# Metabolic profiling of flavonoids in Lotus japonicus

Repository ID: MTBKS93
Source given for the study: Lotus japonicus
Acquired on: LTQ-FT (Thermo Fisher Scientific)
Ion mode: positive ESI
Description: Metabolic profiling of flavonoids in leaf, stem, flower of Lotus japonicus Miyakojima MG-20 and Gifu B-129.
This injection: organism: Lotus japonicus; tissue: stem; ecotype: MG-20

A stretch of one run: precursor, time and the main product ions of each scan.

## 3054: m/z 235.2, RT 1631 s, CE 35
86.0,1.00

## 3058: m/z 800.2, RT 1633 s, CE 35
349.0,0.16 351.0,0.09 509.0,1.00 510.0,0.22 549.0,0.04 637.0,0.06 638.0,0.73 638.9,0.15

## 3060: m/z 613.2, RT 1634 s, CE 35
433.1,0.06 451.0,1.00 452.1,0.18 594.9,0.06

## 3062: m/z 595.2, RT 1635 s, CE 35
433.0,1.00 434.0,0.17

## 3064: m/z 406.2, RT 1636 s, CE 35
259.0,1.00 260.0,0.11

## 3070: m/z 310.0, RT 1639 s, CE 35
174.9,0.05 176.9,0.09 201.9,0.11 203.9,0.23 205.0,0.04 208.0,0.08 208.9,0.10 210.0,0.07 211.0,0.06 224.9,0.05 243.9,0.31 245.0,0.20 246.0,0.68 247.0,0.17 266.9,0.05 267.9,0.75 268.8,0.05 269.0,0.04 281.0,0.14 281.9,1.00 282.9,0.15

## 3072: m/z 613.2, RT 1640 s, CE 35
433.1,0.06 451.1,1.00 452.0,0.18 594.9,0.06

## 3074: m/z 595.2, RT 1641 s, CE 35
433.0,1.00 434.0,0.19

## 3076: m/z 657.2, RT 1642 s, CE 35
333.0,0.69 494.9,1.00 495.9,0.05

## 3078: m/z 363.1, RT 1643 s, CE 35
346.0,1.00 347.0,0.13

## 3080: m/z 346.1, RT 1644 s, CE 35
139.9,0.11 146.9,0.06 147.9,0.06 166.0,0.04 182.0,0.06 223.9,0.04 230.1,0.04 248.0,0.05 249.8,0.05 266.0,0.07 284.0,0.54 285.0,0.07 285.1,0.06 302.0,0.12 302.3,0.06 309.9,0.05 324.9,0.25 325.1,0.21 325.5,0.14 326.0,0.43 326.5,0.11 327.3,0.06 328.0,1.00 329.0,0.20 333.5,0.10 333.8,0.12 334.3,0.11 334.6,0.19 335.1,0.05 336.5,0.09

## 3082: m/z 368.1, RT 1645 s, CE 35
270.9,0.07 282.0,0.14 306.1,0.05 324.0,1.00 325.0,0.15

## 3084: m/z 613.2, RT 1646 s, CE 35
433.0,0.06 451.1,1.00 452.1,0.18 594.9,0.08

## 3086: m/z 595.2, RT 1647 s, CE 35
433.1,1.00 434.0,0.18

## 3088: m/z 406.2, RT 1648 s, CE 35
259.0,1.00 260.0,0.10

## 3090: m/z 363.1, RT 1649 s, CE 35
346.0,1.00 347.0,0.15

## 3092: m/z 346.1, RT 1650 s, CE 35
98.8,0.05 140.0,0.18 205.9,0.05 224.1,0.06 247.8,0.04 248.1,0.07 249.1,0.04 260.1,0.04 266.0,0.06 284.1,0.54 284.9,0.07 285.1,0.06 302.0,0.15 328.0,1.00 329.1,0.30

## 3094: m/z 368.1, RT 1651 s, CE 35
282.0,0.13 324.0,1.00 325.0,0.14

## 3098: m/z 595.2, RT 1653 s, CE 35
433.1,1.00 434.0,0.17

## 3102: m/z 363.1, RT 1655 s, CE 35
346.0,1.00 347.0,0.12

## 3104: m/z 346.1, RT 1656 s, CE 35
139.9,0.16 181.9,0.06 209.0,0.04 209.2,0.05 224.1,0.06 247.9,0.07 259.9,0.06 260.1,0.06 266.0,0.06 273.2,0.05 284.0,0.51 284.2,0.50 285.1,0.11 301.9,0.14 310.1,0.09 325.1,0.04 325.2,0.04 325.5,0.06 325.8,0.07 326.0,0.05 326.3,0.06 328.0,1.00 329.0,0.19 329.1,0.20

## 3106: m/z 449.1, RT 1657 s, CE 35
303.0,1.00 304.0,0.16

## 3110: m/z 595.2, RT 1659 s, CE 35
433.1,1.00 434.0,0.17

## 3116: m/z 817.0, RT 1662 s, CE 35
241.8,0.05 242.0,0.05 343.8,0.11 345.9,0.18 347.9,0.07 437.8,0.49 438.8,0.07 439.9,1.00 440.9,0.18 441.9,0.42 443.9,0.05 457.2,0.05 457.4,0.05 457.6,0.05 531.9,0.08 533.9,0.15 534.9,0.05 535.9,0.07 618.8,0.06 619.0,0.06 635.0,0.18

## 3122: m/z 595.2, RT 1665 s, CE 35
433.1,1.00 434.0,0.18

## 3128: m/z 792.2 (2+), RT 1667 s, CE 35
303.0,0.76 304.0,0.12 334.9,0.10 344.1,0.34 448.9,0.26 495.0,0.63 495.5,0.28 496.0,0.09 556.9,0.12 557.0,0.14 557.6,0.12 568.0,0.82 568.6,0.38 569.0,0.12 630.0,0.16 646.0,0.18 646.5,0.10 646.7,0.09 665.1,0.22 666.2,0.08 719.0,1.00 719.5,0.68 719.9,0.22 810.9,0.16 811.2,0.27 812.0,0.10 1112.6,0.18 1112.9,0.25 1114.0,0.10 1135.0,0.26 1135.9,0.13 1136.1,0.14 1137.2,0.09 1259.0,0.64 1260.0,0.32 1261.1,0.13

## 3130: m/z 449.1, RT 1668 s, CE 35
303.0,1.00 304.0,0.15

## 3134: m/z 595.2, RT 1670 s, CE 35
433.1,1.00 434.0,0.17

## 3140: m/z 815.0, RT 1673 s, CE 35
242.0,0.13 243.9,0.05 244.1,0.04 343.9,0.19 344.9,0.04 345.9,0.20 347.9,0.06 437.9,0.80 438.9,0.11 439.8,1.00 440.8,0.09 441.9,0.27 455.3,0.04 457.5,0.06 531.8,0.09 533.9,0.11 617.1,0.04 619.0,0.05

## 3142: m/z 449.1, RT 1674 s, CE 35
303.0,1.00 304.0,0.16
